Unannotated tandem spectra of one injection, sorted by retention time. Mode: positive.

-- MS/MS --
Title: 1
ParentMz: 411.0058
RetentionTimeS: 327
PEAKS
94.070 <322> 109.079 <303> 125.092 <291> 141.077 <310> 152.127 <329>
229.179 <316> 229.807 <316> 262.247 <480> 264.262 <284> 278.933 <278>
280.918 <329> 287.022 <291> 313.221 <316> 350.035 <297> 351.920 <803>
353.919 <999> 386.364 <322> 408.990 <828>

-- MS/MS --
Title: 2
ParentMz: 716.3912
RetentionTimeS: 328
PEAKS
117.094 <240> 165.160 <209> 194.093 <229> 204.082 <260> 221.223 <189>
259.244 <341> 261.042 <275> 274.255 <214> 276.269 <999> 294.287 <423>
429.062 <235> 432.838 <178> 483.298 <224> 532.407 <189> 555.345 <301>
622.941 <178> 656.032 <265> 712.387 <260>

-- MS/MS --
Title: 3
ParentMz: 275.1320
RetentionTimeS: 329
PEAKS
95.050 <338> 117.020 <380> 119.087 <359> 131.001 <999> 141.030 <429>
147.027 <352> 149.011 <591> 150.075 <443> 153.094 <359> 173.010 <436>
194.862 <338> 203.020 <457> 212.919 <331> 215.111 <373> 216.087 <345>
216.942 <317> 252.123 <443> 273.123 <331>

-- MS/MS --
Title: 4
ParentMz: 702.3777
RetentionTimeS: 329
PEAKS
158.089 <193> 163.057 <166> 175.134 <193> 245.225 <184> 261.036 <175>
262.253 <999> 263.261 <175> 265.179 <250> 280.265 <530> 284.284 <197>
287.140 <215> 365.177 <219> 404.826 <202> 531.301 <188> 561.875 <180>
623.006 <175> 699.356 <863> 700.362 <237>

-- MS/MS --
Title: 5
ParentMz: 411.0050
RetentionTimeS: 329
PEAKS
137.113 <510> 170.093 <531> 176.914 <874> 186.124 <510> 191.110 <489>
236.122 <541> 250.177 <468> 254.147 <479> 262.967 <479> 263.254 <489>
263.277 <520> 264.272 <635> 264.316 <458> 314.868 <489> 332.865 <843>
354.920 <520> 375.052 <489> 408.990 <999>

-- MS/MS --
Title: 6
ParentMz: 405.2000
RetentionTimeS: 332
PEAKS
94.067 <447> 133.090 <296> 133.983 <279> 185.094 <296> 204.039 <273>
235.087 <320> 262.174 <279> 262.254 <900> 264.079 <285> 275.167 <290>
286.113 <349> 302.998 <279> 306.138 <517> 338.906 <302> 350.040 <999>
351.043 <482> 368.056 <424> 382.447 <285>

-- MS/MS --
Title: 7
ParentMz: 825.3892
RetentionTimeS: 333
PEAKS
175.045 <133> 280.265 <153> 322.996 <176> 365.824 <123> 365.973 <121>
366.034 <999> 367.028 <162> 384.048 <121> 485.038 <160> 528.084 <482>
546.093 <290> 602.259 <208> 663.306 <197> 693.178 <121> 764.293 <199>
764.302 <162> 765.311 <183> 807.336 <165>

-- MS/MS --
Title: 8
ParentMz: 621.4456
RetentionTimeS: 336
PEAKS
209.122 <757> 283.151 <564> 295.230 <612> 299.021 <467> 318.793 <983>
363.346 <612> 398.289 <999> 403.162 <774> 418.047 <532> 451.216 <629>
485.190 <661> 497.277 <580> 514.954 <580> 543.806 <483> 582.408 <516>
618.340 <596> 619.321 <564> 619.375 <580>

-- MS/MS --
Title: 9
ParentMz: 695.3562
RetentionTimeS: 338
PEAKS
83.084 <420> 135.116 <400> 145.044 <500> 188.022 <999> 239.188 <480>
244.215 <440> 259.073 <609> 299.276 <390> 321.055 <470> 357.159 <509>
358.148 <570> 358.186 <440> 437.190 <759> 465.023 <459> 522.002 <480>
613.298 <440> 614.225 <480> 681.038 <540>

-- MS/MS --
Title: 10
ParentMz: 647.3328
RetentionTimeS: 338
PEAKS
118.976 <235> 121.100 <240> 123.117 <255> 203.034 <255> 211.209 <225>
262.252 <579> 264.269 <390> 270.093 <275> 303.225 <240> 333.662 <250>
346.237 <260> 350.041 <415> 351.058 <260> 359.917 <245> 368.049 <999>
370.047 <220> 377.226 <275> 473.907 <240>

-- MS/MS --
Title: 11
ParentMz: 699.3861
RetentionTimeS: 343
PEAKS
163.060 <282> 257.208 <247> 264.275 <218> 313.084 <223> 314.381 <223>
331.067 <237> 357.147 <223> 437.199 <361> 448.232 <237> 522.274 <223>
533.282 <232> 537.300 <317> 554.590 <272> 615.839 <223> 638.326 <232>
695.320 <421> 696.332 <999> 697.334 <851>

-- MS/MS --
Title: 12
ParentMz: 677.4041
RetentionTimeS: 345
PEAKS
79.888 <210> 117.067 <233> 145.048 <294> 147.114 <450> 149.131 <313>
177.166 <290> 185.143 <221> 188.156 <229> 234.235 <313> 239.172 <351>
241.188 <221> 243.208 <999> 257.189 <229> 261.221 <705> 262.227 <263>
353.262 <259> 359.162 <236> 437.192 <339>

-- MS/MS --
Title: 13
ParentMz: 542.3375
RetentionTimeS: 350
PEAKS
183.969 <200> 184.077 <176> 191.157 <155> 228.048 <162> 233.086 <155>
264.268 <999> 265.267 <658> 277.174 <169> 279.119 <155> 293.052 <169>
356.154 <176> 370.142 <172> 377.256 <165> 393.960 <155> 401.948 <158>
429.850 <155> 442.478 <190> 450.384 <193>

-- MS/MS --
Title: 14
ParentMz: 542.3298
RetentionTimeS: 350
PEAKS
121.100 <165> 188.970 <138> 199.016 <135> 213.198 <150> 215.175 <153>
216.158 <132> 264.267 <999> 264.311 <165> 265.264 <200> 275.128 <170>
277.194 <185> 282.279 <209> 300.268 <141> 371.192 <197> 374.093 <155>
387.982 <147> 407.004 <135> 480.899 <147>

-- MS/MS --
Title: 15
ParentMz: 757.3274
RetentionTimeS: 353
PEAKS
261.023 <184> 275.041 <176> 276.049 <315> 309.057 <180> 321.054 <282>
353.089 <233> 394.248 <192> 455.105 <999> 456.112 <369> 460.087 <225>
473.122 <180> 474.118 <184> 527.921 <176> 552.226 <201> 561.182 <225>
645.973 <213> 697.354 <270> 711.294 <356>

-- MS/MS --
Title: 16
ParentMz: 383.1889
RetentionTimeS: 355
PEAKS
127.055 <235> 175.089 <183> 183.096 <175> 210.186 <183> 221.110 <203>
237.058 <231> 270.079 <175> 274.131 <187> 276.896 <223> 293.058 <191>
302.144 <617> 303.148 <179> 305.143 <211> 311.055 <195> 320.880 <223>
360.245 <231> 380.246 <287> 381.261 <999>

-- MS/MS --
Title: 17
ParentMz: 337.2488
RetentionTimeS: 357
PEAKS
91.053 <370> 97.065 <448> 105.069 <422> 117.073 <526> 127.034 <999>
128.980 <370> 129.046 <396> 131.084 <370> 143.085 <551> 151.115 <379>
179.142 <370> 224.128 <784> 232.194 <422> 242.930 <457> 285.833 <388>
297.231 <405> 307.328 <457> 319.218 <465>

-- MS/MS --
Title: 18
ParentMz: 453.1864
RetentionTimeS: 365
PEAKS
104.105 <999> 104.125 <306> 105.116 <386> 147.028 <373> 185.110 <326>
186.125 <306> 187.095 <300> 210.111 <306> 228.061 <353> 265.144 <353>
271.103 <306> 293.060 <393> 294.192 <366> 296.151 <373> 297.015 <326>
307.234 <333> 311.143 <300> 352.327 <293>

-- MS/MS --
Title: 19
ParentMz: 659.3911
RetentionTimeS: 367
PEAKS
97.028 <418> 115.039 <700> 147.115 <401> 243.126 <478> 277.141 <367>
291.120 <367> 293.168 <376> 307.227 <418> 335.262 <999> 386.122 <376>
391.196 <393> 395.237 <470> 402.911 <487> 496.235 <393> 514.838 <529>
610.227 <401> 629.461 <393> 642.266 <393>

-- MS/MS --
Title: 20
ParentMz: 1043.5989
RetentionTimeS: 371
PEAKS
249.115 <32> 272.759 <31> 533.271 <999> 534.277 <317> 535.281 <53>
536.283 <72> 537.304 <144>

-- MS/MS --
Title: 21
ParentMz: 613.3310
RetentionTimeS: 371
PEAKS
243.291 <324> 293.055 <211> 338.156 <216> 351.204 <273> 358.167 <999>
358.661 <639> 358.667 <278> 359.171 <381> 378.685 <227> 395.048 <258>
505.099 <273> 532.278 <417> 532.787 <232> 544.751 <242> 549.257 <469>
550.252 <355> 567.205 <314> 569.185 <227>

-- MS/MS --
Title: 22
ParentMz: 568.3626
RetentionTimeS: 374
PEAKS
104.106 <389> 149.084 <108> 161.129 <89> 176.092 <99> 184.073 <999>
184.826 <93> 185.077 <164> 186.076 <134> 242.280 <128> 285.302 <95>
301.143 <151> 371.296 <117> 432.396 <112> 439.945 <112> 449.764 <91>
512.366 <99> 539.236 <113> 550.310 <110>

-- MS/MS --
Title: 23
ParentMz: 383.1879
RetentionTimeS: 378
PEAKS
137.057 <267> 156.035 <166> 158.996 <462> 162.106 <176> 183.047 <170>
184.099 <295> 191.036 <299> 194.068 <185> 204.108 <192> 219.046 <170>
221.119 <368> 228.058 <258> 237.065 <166> 299.093 <176> 302.144 <999>
303.147 <232> 311.060 <314> 367.184 <352>

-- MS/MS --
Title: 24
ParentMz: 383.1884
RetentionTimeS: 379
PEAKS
156.034 <999> 158.994 <994> 179.070 <307> 182.032 <480> 183.042 <279>
205.164 <290> 210.045 <318> 221.119 <530> 222.920 <296> 228.056 <580>
249.979 <301> 258.077 <290> 264.107 <301> 271.104 <296> 293.051 <413>
293.134 <547> 302.145 <776> 303.086 <296>

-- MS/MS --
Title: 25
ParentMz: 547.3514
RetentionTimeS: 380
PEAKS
98.034 <161> 127.077 <155> 130.056 <155> 164.918 <175> 166.070 <179>
177.001 <185> 184.073 <999> 185.076 <220> 211.140 <172> 227.132 <155>
346.908 <148> 353.126 <175> 389.178 <148> 389.241 <172> 396.175 <161>
417.023 <192> 512.811 <192> 527.331 <175>

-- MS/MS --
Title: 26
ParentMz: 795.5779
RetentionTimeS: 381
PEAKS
175.013 <910> 227.135 <910> 329.067 <821> 333.210 <777> 371.165 <999>
371.195 <777> 407.196 <888> 427.032 <755> 433.203 <977> 435.164 <955>
528.424 <888> 533.459 <821> 561.021 <799> 577.202 <843> 587.297 <755>
601.251 <821> 675.800 <777> 682.856 <821>

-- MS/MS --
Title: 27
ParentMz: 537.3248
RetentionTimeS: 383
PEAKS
104.106 <847> 123.077 <326> 127.097 <485> 132.101 <999> 133.072 <471>
149.133 <463> 212.156 <376> 215.152 <347> 221.123 <347> 250.152 <376>
263.190 <362> 273.124 <340> 302.146 <347> 308.163 <340> 311.094 <406>
437.310 <406> 439.260 <333> 535.276 <724>

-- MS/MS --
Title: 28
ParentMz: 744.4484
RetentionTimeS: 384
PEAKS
171.120 <980> 184.075 <999> 185.127 <980> 197.128 <740> 204.179 <833>
211.147 <759> 235.117 <721> 253.123 <703> 256.182 <870> 321.122 <814>
340.161 <833> 341.149 <777> 359.211 <870> 375.276 <814> 447.091 <943>
456.228 <703> 481.253 <684> 502.012 <980>

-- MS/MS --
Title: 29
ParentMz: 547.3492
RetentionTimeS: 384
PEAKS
104.106 <231> 121.096 <124> 122.026 <118> 123.042 <132> 137.004 <157>
145.097 <124> 171.117 <129> 181.116 <124> 184.073 <999> 185.077 <215>
223.149 <118> 236.156 <135> 299.083 <176> 409.308 <146> 444.964 <143>
453.808 <143> 475.190 <124> 545.332 <135>

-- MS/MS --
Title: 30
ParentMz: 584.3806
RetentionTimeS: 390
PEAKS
104.106 <372> 163.118 <236> 168.090 <209> 201.184 <250> 243.287 <218>
258.042 <213> 317.230 <209> 319.128 <245> 321.147 <254> 325.033 <209>
331.654 <236> 407.209 <213> 412.415 <218> 433.212 <232> 481.259 <227>
491.128 <213> 525.283 <999> 526.294 <926>

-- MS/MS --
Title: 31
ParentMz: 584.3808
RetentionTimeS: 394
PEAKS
101.092 <110> 104.109 <98> 136.092 <130> 167.108 <106> 292.157 <116>
319.177 <102> 365.098 <116> 479.971 <102> 481.250 <124> 517.103 <104>
518.330 <110> 525.279 <999> 526.290 <365> 527.293 <243> 527.326 <130>
556.778 <136> 581.357 <110> 582.419 <102>

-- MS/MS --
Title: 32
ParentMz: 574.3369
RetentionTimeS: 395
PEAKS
91.058 <135> 98.985 <150> 119.086 <174> 121.104 <181> 144.175 <128>
155.010 <191> 173.021 <220> 184.075 <152> 201.156 <128> 249.187 <135>
297.256 <160> 313.271 <615> 314.278 <278> 314.805 <165> 315.269 <251>
332.231 <152> 387.282 <131> 389.306 <999>

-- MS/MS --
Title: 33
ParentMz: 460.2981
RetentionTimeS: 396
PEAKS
123.080 <237> 135.123 <216> 137.104 <278> 139.069 <237> 158.901 <258>
214.928 <227> 237.145 <258> 291.195 <242> 303.124 <273> 335.136 <227>
339.296 <330> 343.067 <304> 349.270 <227> 401.243 <278> 408.753 <263>
417.232 <737> 419.250 <999> 440.262 <268>

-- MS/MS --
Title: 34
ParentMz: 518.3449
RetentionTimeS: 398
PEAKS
104.107 <847> 146.981 <460> 180.041 <116> 184.072 <460> 213.966 <116>
242.281 <116> 302.158 <116> 313.270 <360> 315.286 <116> 353.261 <116>
355.198 <131> 416.150 <144> 459.246 <999> 460.252 <437> 463.077 <123>
477.219 <118> 515.315 <508> 516.321 <116>

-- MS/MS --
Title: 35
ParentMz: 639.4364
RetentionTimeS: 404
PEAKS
103.920 <890> 104.107 <853> 171.070 <962> 266.282 <799> 315.151 <781>
324.136 <781> 332.920 <981> 350.174 <836> 354.208 <999> 386.279 <781>
411.251 <799> 444.285 <817> 484.341 <890> 502.204 <890> 502.337 <781>
504.339 <999> 601.277 <799> 621.399 <853>

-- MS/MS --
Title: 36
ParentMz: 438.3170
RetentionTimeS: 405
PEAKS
98.985 <46> 155.008 <93> 181.027 <36> 266.284 <999> 267.287 <203>
284.293 <206> 285.297 <78> 364.259 <52> 365.258 <31>

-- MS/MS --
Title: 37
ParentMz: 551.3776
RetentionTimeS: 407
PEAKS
104.106 <999> 121.102 <231> 177.091 <245> 184.074 <368> 185.083 <236>
195.007 <245> 201.003 <245> 252.041 <236> 378.301 <453> 394.675 <231>
407.104 <278> 422.111 <245> 445.263 <255> 446.278 <344> 464.351 <288>
483.375 <240> 510.268 <250> 549.272 <259>

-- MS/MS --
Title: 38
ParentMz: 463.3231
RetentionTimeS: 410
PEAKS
123.119 <562> 153.020 <489> 171.062 <468> 184.077 <479> 211.924 <520>
215.085 <937> 248.013 <468> 256.045 <489> 292.298 <728> 298.000 <468>
311.314 <749> 337.166 <999> 349.214 <458> 355.201 <479> 402.176 <489>
427.168 <520> 461.207 <624> 461.283 <656>

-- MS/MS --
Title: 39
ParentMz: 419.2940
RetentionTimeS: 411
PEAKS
120.056 <802> 123.075 <712> 131.084 <878> 204.108 <772> 221.060 <712>
235.124 <772> 241.116 <924> 294.144 <651> 299.090 <682> 300.151 <666>
321.139 <999> 333.160 <924> 347.190 <939> 351.173 <696> 352.196 <696>
366.171 <651> 369.228 <712> 416.739 <893>

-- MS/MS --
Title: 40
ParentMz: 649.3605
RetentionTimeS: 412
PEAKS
91.055 <181> 95.083 <167> 99.044 <164> 107.086 <181> 107.967 <160>
117.093 <160> 173.020 <313> 193.149 <164> 217.198 <185> 237.185 <178>
261.038 <181> 270.315 <418> 315.268 <546> 317.272 <174> 333.215 <216>
343.130 <171> 389.305 <999> 646.358 <164>

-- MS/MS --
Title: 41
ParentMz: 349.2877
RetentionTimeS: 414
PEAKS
109.062 <281> 122.070 <217> 123.081 <400> 124.079 <153> 131.091 <210>
135.072 <168> 141.087 <270> 179.142 <999> 180.146 <191> 183.080 <176>
194.921 <161> 201.037 <213> 211.139 <180> 296.082 <180> 310.189 <198>
312.053 <161> 335.256 <183> 347.215 <165>

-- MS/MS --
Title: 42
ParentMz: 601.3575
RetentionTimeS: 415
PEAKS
98.996 <119> 123.119 <90> 150.043 <92> 155.008 <239> 173.011 <103>
177.009 <105> 208.214 <96> 267.262 <105> 270.304 <107> 303.293 <103>
323.230 <109> 332.236 <205> 336.178 <92> 341.303 <999> 342.309 <388>
367.104 <94> 419.184 <103> 538.792 <109>

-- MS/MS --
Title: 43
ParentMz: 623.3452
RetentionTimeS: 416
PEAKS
104.120 <302> 133.092 <335> 134.998 <316> 168.852 <283> 176.991 <467>
178.001 <342> 265.010 <980> 270.310 <533> 271.337 <296> 283.018 <947>
284.015 <513> 335.239 <309> 341.295 <999> 394.228 <401> 439.324 <316>
474.253 <302> 526.911 <296> 618.930 <348>

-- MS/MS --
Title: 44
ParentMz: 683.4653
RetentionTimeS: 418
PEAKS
163.070 <695> 163.146 <710> 337.179 <681> 341.207 <623> 372.263 <768>
375.256 <652> 387.218 <608> 411.215 <580> 419.182 <710> 419.653 <565>
435.838 <565> 513.317 <623> 543.324 <999> 554.769 <797> 639.274 <927>
641.293 <623> 680.461 <594> 680.497 <637>

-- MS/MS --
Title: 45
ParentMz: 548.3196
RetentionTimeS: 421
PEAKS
139.038 <311> 195.003 <569> 210.019 <318> 235.062 <331> 249.215 <324>
270.310 <549> 281.132 <318> 307.220 <344> 341.305 <999> 399.987 <390>
401.250 <430> 421.735 <370> 461.268 <688> 462.264 <450> 476.232 <370>
485.406 <337> 487.271 <397> 546.293 <410>

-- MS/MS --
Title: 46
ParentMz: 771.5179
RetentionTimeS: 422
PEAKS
235.093 <967> 310.203 <725> 320.156 <644> 346.011 <806> 349.165 <661>
362.925 <596> 375.242 <822> 376.268 <709> 383.019 <612> 389.190 <644>
425.212 <580> 571.983 <693> 572.445 <999> 626.285 <677> 681.982 <596>
706.276 <596> 709.146 <644> 713.371 <644>

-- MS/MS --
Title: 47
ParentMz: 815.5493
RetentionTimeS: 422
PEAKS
101.068 <625> 127.108 <999> 284.153 <803> 297.200 <660> 392.302 <678>
419.182 <642> 490.320 <642> 515.257 <731> 544.494 <821> 546.404 <660>
548.299 <660> 551.146 <731> 589.011 <838> 612.243 <785> 620.252 <821>
654.845 <713> 664.219 <785> 773.245 <660>

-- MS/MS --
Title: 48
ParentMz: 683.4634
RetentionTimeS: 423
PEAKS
181.084 <591> 242.285 <760> 266.181 <619> 286.307 <605> 290.184 <718>
291.229 <675> 335.131 <605> 338.661 <605> 343.933 <661> 354.335 <577>
375.251 <999> 387.292 <689> 401.296 <788> 403.274 <619> 405.223 <746>
407.293 <633> 453.307 <591> 680.461 <900>

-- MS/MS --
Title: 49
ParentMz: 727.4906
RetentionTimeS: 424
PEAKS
105.071 <549> 160.037 <549> 175.103 <605> 247.203 <549> 255.195 <661>
270.308 <605> 283.084 <591> 335.219 <549> 372.163 <717> 381.136 <704>
413.203 <549> 435.767 <676> 449.307 <577> 557.256 <577> 591.235 <577>
621.110 <647> 625.877 <999> 638.095 <633>

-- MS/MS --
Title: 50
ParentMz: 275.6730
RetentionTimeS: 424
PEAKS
95.089 <134> 124.002 <157> 125.001 <164> 131.009 <194> 136.085 <157>
149.023 <999> 151.005 <138> 174.995 <209> 175.111 <149> 176.084 <160>
184.069 <138> 194.960 <142> 198.931 <194> 208.128 <171> 214.913 <134>
222.020 <164> 255.061 <145> 273.161 <145>

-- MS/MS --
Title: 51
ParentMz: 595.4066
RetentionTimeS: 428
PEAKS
119.084 <417> 155.110 <297> 177.115 <246> 207.996 <251> 227.108 <263>
248.204 <257> 259.134 <257> 270.308 <999> 271.323 <422> 273.324 <251>
301.138 <246> 319.185 <251> 321.140 <246> 323.155 <280> 415.123 <251>
447.192 <257> 480.372 <251> 506.306 <280>

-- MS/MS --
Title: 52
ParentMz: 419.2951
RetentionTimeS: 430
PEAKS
133.069 <445> 135.054 <427> 179.972 <390> 187.065 <427> 232.118 <627>
234.136 <418> 252.911 <400> 258.122 <563> 287.076 <418> 291.188 <509>
293.136 <999> 300.748 <400> 319.082 <400> 350.271 <427> 361.281 <409>
378.998 <409> 397.194 <445> 417.298 <536>

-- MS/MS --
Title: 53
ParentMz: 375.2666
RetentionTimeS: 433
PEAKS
121.102 <762> 123.040 <813> 141.073 <847> 147.122 <999> 162.943 <914>
163.146 <847> 171.083 <813> 179.142 <779> 186.111 <745> 187.141 <830>
199.105 <745> 228.975 <796> 232.919 <779> 262.102 <847> 276.095 <728>
304.130 <745> 335.004 <711> 343.232 <711>

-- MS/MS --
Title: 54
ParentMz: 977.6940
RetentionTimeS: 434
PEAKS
231.736 <195> 273.120 <172> 349.174 <411> 349.344 <206> 351.128 <176>
351.221 <176> 466.327 <999> 467.330 <490> 468.348 <307> 494.308 <180>
510.294 <513> 511.285 <180> 512.310 <565> 512.349 <210> 514.304 <168>
524.382 <191> 607.314 <195> 860.176 <183>

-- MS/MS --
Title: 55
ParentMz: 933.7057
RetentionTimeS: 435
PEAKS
248.288 <32> 294.321 <42> 295.312 <36> 301.149 <45> 425.303 <35>
426.312 <38> 441.716 <36> 447.099 <34> 448.319 <32> 449.323 <41>
450.330 <53> 466.326 <999> 466.406 <32> 467.328 <268> 468.342 <418>
469.343 <106> 470.343 <51> 834.811 <34>

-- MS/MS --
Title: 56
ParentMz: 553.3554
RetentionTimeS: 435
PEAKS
121.066 <318> 124.938 <217> 184.072 <423> 196.122 <293> 209.135 <234>
291.217 <248> 294.304 <272> 445.237 <300> 461.241 <227> 463.248 <440>
479.247 <391> 480.262 <377> 482.248 <227> 504.284 <224> 505.274 <220>
506.265 <283> 506.299 <297> 551.357 <999>

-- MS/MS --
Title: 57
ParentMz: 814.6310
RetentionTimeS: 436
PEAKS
90.975 <91> 142.053 <71> 223.086 <71> 249.155 <79> 287.079 <71>
344.306 <69> 349.272 <999> 350.275 <388> 351.285 <102> 407.228 <69>
427.315 <74> 463.268 <76> 466.326 <168> 466.367 <83> 488.310 <254>
524.364 <117> 535.249 <78> 811.502 <79>

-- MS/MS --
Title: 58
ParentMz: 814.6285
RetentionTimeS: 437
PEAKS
139.061 <38> 307.293 <51> 347.175 <42> 349.272 <999> 350.278 <287>
351.279 <85> 421.216 <41> 445.264 <39> 447.175 <39> 447.292 <68>
449.319 <39> 449.362 <42> 451.293 <41> 466.330 <286> 467.337 <121>
488.315 <87> 489.305 <57> 510.289 <39>

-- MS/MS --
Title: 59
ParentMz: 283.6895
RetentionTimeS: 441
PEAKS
104.105 <999> 111.117 <557> 133.046 <557> 138.967 <519> 139.026 <557>
144.060 <771> 145.104 <557> 167.049 <645> 186.076 <569> 194.996 <569>
197.122 <594> 210.966 <619> 232.952 <594> 235.017 <544> 236.104 <607>
266.016 <557> 268.300 <759> 269.138 <582>

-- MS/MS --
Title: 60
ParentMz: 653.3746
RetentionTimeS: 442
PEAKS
113.026 <373> 208.125 <365> 239.015 <373> 375.245 <373> 446.300 <365>
473.309 <365> 480.855 <388> 550.174 <574> 551.193 <425> 567.176 <395>
571.122 <373> 575.316 <664> 576.322 <708> 593.216 <373> 593.324 <999>
627.212 <403> 636.321 <388> 636.364 <365>

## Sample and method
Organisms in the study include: Acropora, Porites
Mass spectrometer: maXis
Study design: Coral holobionts on remote reef islands were sampled along transects across the interface with competing algae or other corals. Samples A to E run from coral, through the interaction zone, into the competitor. The study tests how self versus non-self interactions change the coral metabolome.
Run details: method: maXis qTOF positive mode; material: coral or algae tissue disc; setting: Starbuck island; transect sample: B; extract: 70% methanol
Study: Southern Line Islands Coral Interactions metabolome
Accession: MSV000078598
